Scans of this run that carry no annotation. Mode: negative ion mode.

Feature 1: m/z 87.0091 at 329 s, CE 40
mz,intensity
61.6118,194
87.0093,999

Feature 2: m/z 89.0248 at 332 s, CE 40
mz,intensity
89.0249,999

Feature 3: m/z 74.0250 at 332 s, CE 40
mz,intensity
70.2906,42
74.0251,999

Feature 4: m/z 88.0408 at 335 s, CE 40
mz,intensity
77.2081,11
88.0408,999

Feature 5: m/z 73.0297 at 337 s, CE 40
mz,intensity
65.2875,36
73.0297,999

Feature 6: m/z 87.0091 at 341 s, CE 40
mz,intensity
56.1659,143
59.3048,170
77.4848,175
87.0093,999

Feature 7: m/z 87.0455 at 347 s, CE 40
mz,intensity
57.0342,131
59.0065,112
87.0455,999

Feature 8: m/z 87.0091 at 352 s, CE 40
mz,intensity
54.7312,57
59.0139,96
71.3071,59
80.7217,52
87.0091,999

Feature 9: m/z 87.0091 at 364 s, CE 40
mz,intensity
65.1018,76
87.0092,999

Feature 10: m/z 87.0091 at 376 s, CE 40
mz,intensity
56.7224,93
57.7733,71
68.1242,76
74.3684,76
87.0092,999

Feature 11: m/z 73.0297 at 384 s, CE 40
mz,intensity
58.2394,999

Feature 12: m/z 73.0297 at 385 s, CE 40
mz,intensity
54.8796,24
73.0297,999

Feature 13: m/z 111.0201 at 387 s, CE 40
mz,intensity
83.0505,61
111.0203,999

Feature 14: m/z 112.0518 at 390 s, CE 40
mz,intensity
68.9960,22
112.0519,999

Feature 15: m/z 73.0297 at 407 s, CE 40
mz,intensity
68.7217,999

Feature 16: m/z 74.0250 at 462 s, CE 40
mz,intensity
74.0250,999

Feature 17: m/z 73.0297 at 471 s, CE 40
mz,intensity
54.2090,221
73.0297,999

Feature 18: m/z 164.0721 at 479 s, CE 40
mz,intensity
89.0247,12
121.0298,999
128.0355,41
147.0454,21

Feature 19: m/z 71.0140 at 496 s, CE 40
mz,intensity
51.1387,52
71.0140,999

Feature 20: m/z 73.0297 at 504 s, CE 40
mz,intensity
72.9934,228
73.0297,999

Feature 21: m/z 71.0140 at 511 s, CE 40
mz,intensity
71.0140,999

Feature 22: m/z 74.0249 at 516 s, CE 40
mz,intensity
57.6587,26
62.2462,24
70.4596,26
74.0250,999

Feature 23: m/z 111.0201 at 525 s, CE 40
mz,intensity
78.9376,134
111.0203,999

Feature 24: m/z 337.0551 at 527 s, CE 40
mz,intensity
59.0138,999
141.0173,187
156.9910,24
239.0704,15

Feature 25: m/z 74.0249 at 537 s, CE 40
mz,intensity
74.0250,999

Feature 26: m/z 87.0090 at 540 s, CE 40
mz,intensity
72.9926,107
87.0092,999

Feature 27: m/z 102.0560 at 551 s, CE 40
mz,intensity
56.0221,197
73.0296,198
102.0562,999

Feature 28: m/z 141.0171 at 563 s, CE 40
mz,intensity
59.0138,999
60.0171,19
63.0507,14
75.0539,12

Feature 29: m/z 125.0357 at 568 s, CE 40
mz,intensity
69.0347,853
125.0361,999

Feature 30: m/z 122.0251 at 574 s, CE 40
mz,intensity
94.0300,488
107.1390,307
119.0954,258
122.0248,999

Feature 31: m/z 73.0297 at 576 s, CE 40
mz,intensity
53.7534,40
73.0297,999

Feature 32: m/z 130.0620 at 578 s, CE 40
mz,intensity
88.0407,999

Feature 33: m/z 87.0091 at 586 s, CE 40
mz,intensity
51.6792,126
69.5355,157
87.0094,999

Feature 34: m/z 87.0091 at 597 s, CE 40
mz,intensity
53.9192,251
59.6778,352
70.3891,303
87.0091,999

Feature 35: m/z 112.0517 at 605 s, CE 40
mz,intensity
68.9960,6
112.0519,999

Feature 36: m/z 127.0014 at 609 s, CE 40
mz,intensity
59.0137,39
85.0300,999
85.0662,64
88.0406,148

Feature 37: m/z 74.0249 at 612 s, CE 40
mz,intensity
74.0250,999

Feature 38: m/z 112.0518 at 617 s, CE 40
mz,intensity
110.0362,11
112.0518,999

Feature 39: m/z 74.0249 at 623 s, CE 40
mz,intensity
69.8989,8
74.0250,999

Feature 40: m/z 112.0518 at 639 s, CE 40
mz,intensity
112.0518,999

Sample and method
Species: Mus musculus
MS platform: Thermo Q Exactive Plus Orbitrap
Dose: 20 ng/mL
Material: bone marrow-derived macrophages
Genotype: wild type
Treatment: IL-4
Time: 16 hours
Sample: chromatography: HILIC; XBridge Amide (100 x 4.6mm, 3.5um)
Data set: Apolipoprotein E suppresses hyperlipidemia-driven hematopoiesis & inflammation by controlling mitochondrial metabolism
